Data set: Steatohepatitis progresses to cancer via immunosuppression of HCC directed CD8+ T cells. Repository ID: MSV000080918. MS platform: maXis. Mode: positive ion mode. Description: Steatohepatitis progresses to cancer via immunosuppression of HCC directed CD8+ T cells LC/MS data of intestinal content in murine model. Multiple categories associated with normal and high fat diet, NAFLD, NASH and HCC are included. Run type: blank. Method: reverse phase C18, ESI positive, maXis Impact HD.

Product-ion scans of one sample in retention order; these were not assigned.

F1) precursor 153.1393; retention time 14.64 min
**vs (over 50%)** 153.139
**w (up to 5%)** 111.091

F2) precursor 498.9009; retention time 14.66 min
**vs (over 50%)** 90.978,226.952,362.928
**s (20 to 50%)** 158.967,184.888,294.937
**m (5 to 20%)** 252.881,293.861,382.924,428.865

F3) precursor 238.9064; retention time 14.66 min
**vs (over 50%)** 90.977
**m (5 to 20%)** 195.118,197.100,229.865

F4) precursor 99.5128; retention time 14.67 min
**vs (over 50%)** 88.006,97.011
**s (20 to 50%)** 79.001
**m (5 to 20%)** 98.005

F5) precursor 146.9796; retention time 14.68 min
**vs (over 50%)** 123.964,146.982
**s (20 to 50%)** 119.976,133.961
**m (5 to 20%)** 118.966,120.964,121.968,129.967,130.970,134.961

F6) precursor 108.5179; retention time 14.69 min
**vs (over 50%)** 87.006,98.015
**m (5 to 20%)** 77.999,83.995,86.009,87.999,89.009,93.902,96.012,100.012

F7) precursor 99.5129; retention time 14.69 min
**vs (over 50%)** 97.010
**s (20 to 50%)** 88.004
**m (5 to 20%)** 74.939,87.006,91.009,96.010,98.008
**w (up to 5%)** 78.979,84.000,84.044

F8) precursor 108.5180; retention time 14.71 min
**vs (over 50%)** 87.004,96.010
**s (20 to 50%)** 98.014
**m (5 to 20%)** 77.999,86.008,99.013,99.949
**w (up to 5%)** 89.094,97.011,97.028

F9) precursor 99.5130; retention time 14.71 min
**vs (over 50%)** 88.005,97.010
**s (20 to 50%)** 87.005,96.011,98.007
**m (5 to 20%)** 89.002
**w (up to 5%)** 74.940,90.947,91.009,92.948

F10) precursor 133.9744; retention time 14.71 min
**vs (over 50%)** 115.963,133.975
**s (20 to 50%)** 74.941,98.971,101.013
**m (5 to 20%)** 90.002,102.093,113.021,114.963,128.963

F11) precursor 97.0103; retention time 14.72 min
**vs (over 50%)** 78.001,87.005
**s (20 to 50%)** 86.009,97.007

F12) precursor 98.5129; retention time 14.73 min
**vs (over 50%)** 87.005
**s (20 to 50%)** 88.005,96.011,97.010
**m (5 to 20%)** 77.999,86.007,95.012
**w (up to 5%)** 78.999,82.997,87.103

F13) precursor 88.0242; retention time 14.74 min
**vs (over 50%)** 78.000,86.009
**s (20 to 50%)** 77.002
**m (5 to 20%)** 82.998,86.102

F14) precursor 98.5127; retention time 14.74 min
**vs (over 50%)** 87.005,96.009
**s (20 to 50%)** 97.011
**m (5 to 20%)** 79.000,86.009,88.005
**w (up to 5%)** 78.000,87.099,88.112,89.004

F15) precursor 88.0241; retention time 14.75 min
**vs (over 50%)** 86.008
**s (20 to 50%)** 78.001
**m (5 to 20%)** 74.939,82.998

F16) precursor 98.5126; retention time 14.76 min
**vs (over 50%)** 87.005,96.009
**s (20 to 50%)** 97.012
**m (5 to 20%)** 77.999,86.007,88.007,90.006,90.948
**w (up to 5%)** 95.011,95.982

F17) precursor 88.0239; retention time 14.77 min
**vs (over 50%)** 78.000,86.007

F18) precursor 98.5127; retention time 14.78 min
**vs (over 50%)** 87.005,96.010
**s (20 to 50%)** 78.000
**m (5 to 20%)** 82.995,90.947,97.010
**w (up to 5%)** 81.961,88.009,89.002,95.014

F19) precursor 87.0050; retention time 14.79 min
**vs (over 50%)** 84.018,87.004

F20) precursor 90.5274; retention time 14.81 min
**vs (over 50%)** 87.005
**m (5 to 20%)** 78.000,88.006
**w (up to 5%)** 82.996,88.025

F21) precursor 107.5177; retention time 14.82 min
**vs (over 50%)** 86.008,93.021
**s (20 to 50%)** 77.004,84.015,88.953,95.014,96.009
**m (5 to 20%)** 86.027,98.009,98.950

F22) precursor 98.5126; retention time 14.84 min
**vs (over 50%)** 87.005,96.010
**m (5 to 20%)** 78.000,86.007,90.947,95.013,97.010
**w (up to 5%)** 79.000,88.004,95.071

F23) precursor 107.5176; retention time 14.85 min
**vs (over 50%)** 86.007,93.023,95.012
**s (20 to 50%)** 77.004,84.016,87.005,98.015
**m (5 to 20%)** 94.998,97.955,104.005

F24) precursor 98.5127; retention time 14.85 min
**vs (over 50%)** 87.005,96.010
**m (5 to 20%)** 77.999,86.007,90.948,97.009
**w (up to 5%)** 86.979,87.121,88.004,95.012

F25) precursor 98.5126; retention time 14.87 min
**vs (over 50%)** 87.005,96.010
**m (5 to 20%)** 78.001,86.009,90.948,97.010
**w (up to 5%)** 88.006,90.007,92.001,95.012

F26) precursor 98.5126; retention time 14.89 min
**vs (over 50%)** 87.005,96.010
**m (5 to 20%)** 78.000,86.007,88.006,90.948,95.014,97.010
**w (up to 5%)** 86.982,89.963

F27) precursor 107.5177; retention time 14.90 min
**vs (over 50%)** 86.007,93.022
**s (20 to 50%)** 75.013,87.005,95.016,96.008
**m (5 to 20%)** 84.019,86.102,95.100,97.952

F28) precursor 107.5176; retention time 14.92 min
**vs (over 50%)** 86.008
**s (20 to 50%)** 77.001,87.005,93.021,96.010
**m (5 to 20%)** 78.996,85.868,88.008,95.015,97.951

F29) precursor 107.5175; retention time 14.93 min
**vs (over 50%)** 86.006,95.012
**s (20 to 50%)** 87.004,93.020
**m (5 to 20%)** 77.007,78.001,82.002,82.997,84.013,97.953

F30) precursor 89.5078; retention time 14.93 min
**vs (over 50%)** 87.005
**m (5 to 20%)** 78.000,86.007
**w (up to 5%)** 82.999
